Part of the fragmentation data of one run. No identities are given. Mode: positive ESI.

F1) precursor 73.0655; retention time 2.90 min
# mz,Rel. Int.
53.003,21.8
55.055,5.0
56.050,100.0
57.071,3.2
73.066,65.2

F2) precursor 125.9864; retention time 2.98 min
# mz,Rel. Int.
55.055,5.9
56.966,9.6
58.066,52.2
81.070,10.8
84.960,100.0
86.097,6.6
102.971,17.4

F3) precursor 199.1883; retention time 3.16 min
# mz,Rel. Int.
57.071,20.2
69.071,9.3
83.086,3.4
125.003,7.8
128.951,11.8
141.001,6.3
143.056,100.0
146.962,3.4
199.189,86.8

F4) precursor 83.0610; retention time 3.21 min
# mz,Rel. Int.
55.055,20.7
56.050,30.6
67.055,3.2
83.061,100.0

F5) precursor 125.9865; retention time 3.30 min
# mz,Rel. Int.
55.055,5.7
56.966,10.9
58.066,71.1
67.055,5.9
79.055,4.8
81.071,9.8
83.050,7.3
84.960,100.0
86.097,9.4
102.971,17.0
120.981,9.5

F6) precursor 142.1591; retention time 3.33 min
# mz,Rel. Int.
55.055,1.2
58.066,10.1
84.960,3.0
142.159,100.0

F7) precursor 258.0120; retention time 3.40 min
# mz,Rel. Int.
257.018,12.3
258.012,100.0
258.184,5.2

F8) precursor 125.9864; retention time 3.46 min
# mz,Rel. Int.
55.055,5.7
56.966,9.7
58.066,62.5
67.055,4.4
79.055,4.2
81.070,10.8
83.050,4.9
84.960,100.0
86.097,8.7
102.971,17.6
109.065,4.5
109.102,4.0
120.981,5.9

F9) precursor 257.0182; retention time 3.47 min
# mz,Rel. Int.
56.931,4.1
89.060,5.1
100.033,4.6
111.080,5.2
162.085,4.5
257.018,100.0

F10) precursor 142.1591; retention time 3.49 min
# mz,Rel. Int.
55.055,1.3
58.066,10.7
84.960,2.5
142.159,100.0

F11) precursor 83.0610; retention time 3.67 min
# mz,Rel. Int.
55.055,20.0
56.050,25.0
81.101,2.4
83.061,100.0

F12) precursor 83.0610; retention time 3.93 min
# mz,Rel. Int.
53.003,2.3
55.055,24.0
56.050,28.0
83.061,100.0

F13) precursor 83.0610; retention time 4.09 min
# mz,Rel. Int.
54.985,1.5
55.055,19.5
56.050,31.7
64.058,1.7
83.061,100.0

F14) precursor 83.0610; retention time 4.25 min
# mz,Rel. Int.
55.055,20.8
56.050,34.9
61.932,2.1
73.074,2.3
83.061,100.0

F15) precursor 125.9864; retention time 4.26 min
# mz,Rel. Int.
55.055,9.3
56.966,10.0
58.066,77.1
67.055,6.3
79.055,6.5
81.070,13.4
83.050,8.6
84.960,100.0
86.097,11.2
102.971,17.5
107.086,3.4
109.102,7.5

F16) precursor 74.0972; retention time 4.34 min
# mz,Rel. Int.
56.050,54.2
57.054,2.6
74.097,100.0

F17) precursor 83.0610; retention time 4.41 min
# mz,Rel. Int.
55.055,27.7
56.050,34.6
78.102,1.8
83.061,100.0

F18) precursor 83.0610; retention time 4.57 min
# mz,Rel. Int.
53.003,2.5
55.055,21.0
56.050,25.5
83.061,100.0

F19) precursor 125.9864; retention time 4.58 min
# mz,Rel. Int.
55.055,10.5
56.966,10.8
58.066,95.6
67.055,3.4
81.070,13.7
83.050,3.6
84.960,100.0
86.097,16.2
102.971,17.4
109.102,9.3
120.981,3.6

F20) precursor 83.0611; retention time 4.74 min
# mz,Rel. Int.
52.961,1.7
53.003,3.0
53.986,1.8
55.055,16.7
56.050,28.8
76.024,1.9
83.061,100.0

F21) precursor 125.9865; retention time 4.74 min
# mz,Rel. Int.
55.055,7.5
56.966,8.6
58.066,94.3
67.055,3.6
81.070,13.4
83.050,6.1
84.960,100.0
86.097,14.4
102.971,15.9
109.102,3.1

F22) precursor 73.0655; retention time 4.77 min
# mz,Rel. Int.
53.003,11.3
55.055,4.4
56.050,100.0
73.066,46.5

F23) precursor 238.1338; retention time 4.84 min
# mz,Rel. Int.
81.070,3.8
89.060,12.3
196.170,100.0
197.173,19.1
198.185,26.1
238.134,77.7

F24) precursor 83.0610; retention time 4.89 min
# mz,Rel. Int.
55.055,23.4
56.050,33.1
70.059,2.0
83.061,100.0

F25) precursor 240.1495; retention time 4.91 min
# mz,Rel. Int.
57.071,11.0
168.057,100.0
169.061,9.5
186.068,10.7
225.142,3.9

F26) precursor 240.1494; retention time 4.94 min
# mz,Rel. Int.
57.071,1.0
168.057,17.6
186.068,2.8
240.149,100.0

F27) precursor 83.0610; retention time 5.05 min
# mz,Rel. Int.
53.003,2.2
55.055,22.9
56.050,36.2
83.061,100.0

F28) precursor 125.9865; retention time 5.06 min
# mz,Rel. Int.
55.055,8.0
56.966,10.3
58.066,100.0
69.071,3.2
81.071,12.6
83.050,7.4
84.081,3.1
84.960,95.0
86.097,16.6
102.971,16.7
109.065,3.3
109.102,5.6
120.981,3.7

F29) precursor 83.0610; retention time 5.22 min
# mz,Rel. Int.
55.055,21.8
56.050,21.8
80.058,1.8
83.061,100.0

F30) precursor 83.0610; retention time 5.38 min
# mz,Rel. Int.
55.055,20.2
56.050,28.6
57.945,2.0
70.027,2.0
83.061,100.0

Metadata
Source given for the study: Water
Sample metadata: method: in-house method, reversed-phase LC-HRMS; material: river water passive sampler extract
